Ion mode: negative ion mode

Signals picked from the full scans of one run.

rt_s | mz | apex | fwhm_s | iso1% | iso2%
293 | 800.104 | 5.2e1 | 4 | - | -
293 | 479.113 | 2.5e1 | 4 | - | -
294 | 151.037 | 2.5e1 | 5 | - | -
294 | 116.005 | 2.2e1 | 4 | - | -
294 | 710.133 | 2.2e1 | 4 | - | -
294 | 694.123 | 1.6e1 | 3 | - | -
294 | 115.919 | 1.5e1 | 9 | - | -
294 | 749.064 | 5.1e1 | 3 | - | -
294 | 748.050 | 4.7e1 | 8 | - | -
294 | 1042.173 | 4.7e1 | 2 | - | -
294 | 238.047 | 4.4e1 | 4 | - | -
294 | 595.116 | 2.9e1 | 3 | - | -
294 | 479.994 | 2.9e1 | 4 | - | -
294 | 1467.119 | 2.5e1 | 4 | - | -
294 | 1356.251 | 2.4e1 | 3 | - | -
294 | 324.048 | 1.8e1 | 3 | - | -
294 | 620.149 | 1.8e1 | 3 | - | -
294 | 121.027 | 1.8e1 | 8 | - | -
294 | 354.056 | 1.8e1 | 4 | - | -
294 | 119.010 | 1.0e1 | 3 | - | -
295 | 747.044 | 4.4e1 | 3 | - | -
295 | 699.109 | 4.2e1 | 9 | 65 | -
295 | 203.067 | 3.6e1 | 10 | - | -
295 | 153.051 | 3.5e1 | 4 | - | -
295 | 1355.270 | 3.1e1 | 3 | - | -
295 | 206.091 | 2.7e1 | 4 | - | -
295 | 778.067 | 2.7e1 | 5 | - | -
295 | 387.051 | 2.6e1 | 3 | - | -
295 | 323.035 | 2.6e1 | 4 | - | -
295 | 1095.109 | 2.0e1 | 4 | 105 | -
295 | 1125.043 | 1.9e1 | 3 | - | -
295 | 1079.138 | 1.5e1 | 5 | - | -
295 | 664.119 | 1.5e1 | 7 | - | -
295 | 771.035 | 1.4e1 | 5 | - | -
295 | 763.048 | 1.2e1 | 3 | - | -
295 | 433.106 | 2.9e1 | 7 | - | -
296 | 463.138 | 5.3e1 | 3 | - | -
296 | 455.029 | 5.1e1 | 4 | - | -
296 | 769.030 | 2.4e1 | 8 | - | -
296 | 437.992 | 2.0e1 | 4 | - | -
296 | 555.086 | 1.3e1 | 4 | - | -
296 | 189.054 | 1.0e1 | 4 | - | -
296 | 809.299 | 1.0e1 | 4 | - | -
297 | 467.164 | 2.1e1 | 2 | - | -
297 | 887.040 | 1.0e1 | 4 | - | -
297 | 532.168 | 3.3e1 | 2 | - | -
297 | 1171.188 | 2.5e1 | 4 | - | -
297 | 191.065 | 1.0e1 | 4 | - | -
298 | 539.101 | 1.0e1 | 4 | - | -
298 | 231.931 | 3.0e1 | 3 | - | -
298 | 746.028 | 1.6e1 | 4 | - | -
298 | 467.934 | 1.5e1 | 6 | - | -
298 | 178.843 | 9.1e0 | 3 | - | -
299 | 768.023 | 3.8e1 | 4 | - | -
299 | 187.939 | 3.6e1 | 5 | - | -
299 | 1466.124 | 2.2e1 | 4 | - | -
299 | 779.041 | 2.0e1 | 3 | - | -
299 | 943.346 | 1.3e1 | 4 | - | -
299 | 203.937 | 1.1e1 | 3 | - | -
299 | 1094.099 | 3.1e1 | 4 | - | -
299 | 135.041 | 3.0e1 | 4 | - | -
299 | 1097.092 | 2.6e1 | 3 | - | -
299 | 1128.065 | 2.5e1 | 6 | - | -
299 | 696.145 | 2.4e1 | 4 | - | -
299 | 1042.172 | 1.8e1 | 4 | - | -
299 | 121.030 | 1.7e1 | 4 | - | -
299 | 772.063 | 1.4e1 | 5 | - | -
299 | 760.040 | 8.4e0 | 4 | - | -
300 | 716.020 | 4.7e1 | 4 | - | -
300 | 1125.060 | 4.5e1 | 4 | - | -
300 | 402.117 | 3.6e1 | 3 | - | -
300 | 819.222 | 2.3e1 | 5 | - | -
300 | 504.145 | 1.7e1 | 5 | - | -
300 | 232.936 | 8.1e0 | 4 | - | -
300 | 143.951 | 3.6e1 | 4 | - | -
300 | 150.027 | 1.6e1 | 5 | - | -
301 | 447.115 | 2.1e1 | 5 | - | -
301 | 1093.054 | 1.4e1 | 5 | - | -
302 | 329.104 | 8.7e0 | 3 | - | -
303 | 372.033 | 1.3e1 | 5 | - | -
303 | 767.014 | 1.1e1 | 3 | - | -
303 | 753.213 | 1.9e1 | 4 | - | -
304 | 619.096 | 2.3e1 | 3 | - | -
304 | 161.045 | 1.1e1 | 6 | - | -
304 | 118.988 | 6.1e0 | 6 | - | -
305 | 729.222 | 2.3e1 | 4 | - | -
305 | 193.048 | 1.7e1 | 9 | - | -
305 | 103.916 | 1.2e1 | 4 | - | -
305 | 162.978 | 8.1e0 | 6 | - | -
305 | 439.986 | 7.1e0 | 4 | - | -
306 | 505.128 | 3.3e1 | 7 | - | -
306 | 119.047 | 2.6e1 | 4 | - | -
306 | 715.100 | 5.1e0 | 4 | - | -
306 | 183.017 | 1.7e1 | 5 | - | -
306 | 146.936 | 1.4e1 | 5 | - | -
307 | 807.267 | 3.0e1 | 3 | - | -
307 | 535.296 | 2.1e1 | 6 | - | -
307 | 731.230 | 1.7e1 | 9 | - | -
308 | 409.182 | 4.3e1 | 4 | - | -
309 | 611.087 | 3.0e1 | 3 | - | -
309 | 415.190 | 2.0e1 | 2 | - | -
310 | 257.128 | 2.9e1 | 4 | - | -
310 | 537.326 | 1.7e1 | 5 | - | -
310 | 134.985 | 1.2e1 | 6 | - | -
310 | 428.096 | 1.0e1 | 4 | - | -
310 | 134.865 | 6.1e0 | 5 | - | -
311 | 450.085 | 3.4e1 | 3 | - | -
311 | 401.115 | 1.9e1 | 5 | - | -
311 | 732.028 | 1.2e1 | 3 | - | -
311 | 825.302 | 9.1e0 | 6 | - | -
312 | 178.966 | 8.1e0 | 5 | - | -
312 | 533.155 | 5.3e1 | 6 | - | -
312 | 235.095 | 2.4e1 | 4 | - | -
312 | 516.152 | 5.1e0 | 4 | - | -
313 | 206.963 | 1.4e1 | 4 | - | -
313 | 711.124 | 9.1e0 | 6 | - | -
313 | 517.120 | 1.8e1 | 3 | - | -
314 | 102.949 | 1.5e1 | 11 | - | -
314 | 189.019 | 9.1e0 | 3 | - | -
314 | 653.107 | 8.2e0 | 4 | - | -
314 | 563.162 | 8.1e0 | 3 | - | -
315 | 237.038 | 1.1e1 | 4 | - | -
315 | 372.031 | 1.0e1 | 7 | - | -
315 | 615.204 | 7.1e0 | 5 | - | -
315 | 553.203 | 6.1e0 | 3 | - | -
315 | 133.011 | 2.9e1 | 11 | - | -
315 | 503.142 | 5.6e0 | 5 | - | -
316 | 731.209 | 1.6e1 | 4 | - | -
317 | 678.122 | 4.3e1 | 6 | 57 | -
317 | 515.003 | 2.2e1 | 4 | - | -
317 | 363.899 | 1.3e1 | 4 | - | -
317 | 941.184 | 1.4e1 | 3 | - | -
317 | 978.076 | 1.3e1 | 3 | - | -
318 | 760.231 | 1.5e1 | 2 | - | -
318 | 576.998 | 3.6e1 | 4 | - | -
318 | 401.121 | 1.3e1 | 4 | - | -
319 | 782.295 | 2.9e1 | 3 | - | -
319 | 730.030 | 2.6e1 | 7 | - | -
319 | 635.071 | 1.3e1 | 4 | - | -
319 | 746.279 | 1.0e1 | 4 | - | -
319 | 115.003 | 8.1e0 | 5 | - | -
319 | 811.246 | 7.1e0 | 3 | - | -
319 | 100.932 | 4.1e0 | 3 | - | -
319 | 781.280 | 4.1e1 | 4 | - | -
319 | 178.977 | 1.2e1 | 7 | - | -
319 | 535.094 | 9.8e0 | 6 | - | -
319 | 815.222 | 8.1e0 | 4 | - | -
320 | 115.919 | 1.6e1 | 7 | - | -
320 | 195.064 | 1.2e1 | 3 | - | -
320 | 759.233 | 3.6e1 | 5 | - | -
320 | 439.149 | 2.9e1 | 3 | - | -
320 | 825.296 | 9.2e0 | 3 | - | -
320 | 809.253 | 5.1e0 | 4 | - | -
321 | 401.106 | 1.7e1 | 2 | - | -
321 | 797.283 | 2.4e1 | 4 | - | -
322 | 235.095 | 3.2e1 | 4 | - | -
322 | 415.194 | 2.3e1 | 4 | - | -
322 | 731.044 | 1.6e1 | 4 | - | -
322 | 579.095 | 1.5e1 | 7 | - | -
322 | 112.983 | 1.4e1 | 3 | - | -
322 | 799.253 | 9.1e0 | 4 | - | -
322 | 909.281 | 8.1e0 | 2 | - | -
323 | 678.136 | 3.6e1 | 3 | - | -
323 | 793.285 | 9.1e0 | 4 | - | -
324 | 417.148 | 3.7e1 | 4 | - | -
324 | 484.059 | 2.9e1 | 4 | - | -
324 | 427.099 | 2.2e1 | 4 | - | -
324 | 977.293 | 5.1e0 | 6 | - | -
325 | 757.213 | 3.5e1 | 5 | - | -
325 | 179.106 | 2.3e1 | 6 | - | -
325 | 127.871 | 5.1e0 | 7 | - | -
325 | 837.038 | 7.1e0 | 5 | - | -
326 | 469.183 | 1.8e1 | 7 | - | -
326 | 117.930 | 1.5e1 | 4 | - | -
326 | 639.146 | 1.2e1 | 5 | - | -
326 | 851.260 | 9.4e0 | 7 | - | -
326 | 173.867 | 6.1e0 | 6 | - | -
326 | 694.072 | 1.6e1 | 4 | - | -
326 | 614.149 | 1.2e1 | 2 | - | -
326 | 101.937 | 7.1e0 | 5 | - | -
326 | 455.109 | 7.1e0 | 4 | - | -
327 | 1031.248 | 9.2e0 | 4 | - | -
327 | 145.926 | 5.1e0 | 4 | - | -
327 | 427.095 | 2.2e1 | 3 | - | -
327 | 349.087 | 1.6e1 | 7 | - | -
328 | 681.355 | 3.9e1 | 4 | - | -
328 | 760.215 | 1.9e1 | 3 | - | -
328 | 183.013 | 1.8e1 | 9 | - | -
328 | 536.301 | 1.6e1 | 3 | - | -
328 | 809.009 | 8.1e0 | 3 | - | -
328 | 134.987 | 1.3e1 | 9 | - | -
328 | 713.248 | 1.2e1 | 6 | - | -
329 | 403.129 | 4.3e1 | 6 | - | -
329 | 682.365 | 1.7e1 | 5 | - | -
329 | 162.982 | 1.2e1 | 4 | - | -
329 | 521.332 | 9.1e0 | 4 | - | -
330 | 403.136 | 5.0e1 | 6 | - | -
330 | 100.923 | 4.6e0 | 5 | - | -
331 | 687.183 | 4.1e0 | 4 | - | -
331 | 699.245 | 6.4e0 | 3 | - | -
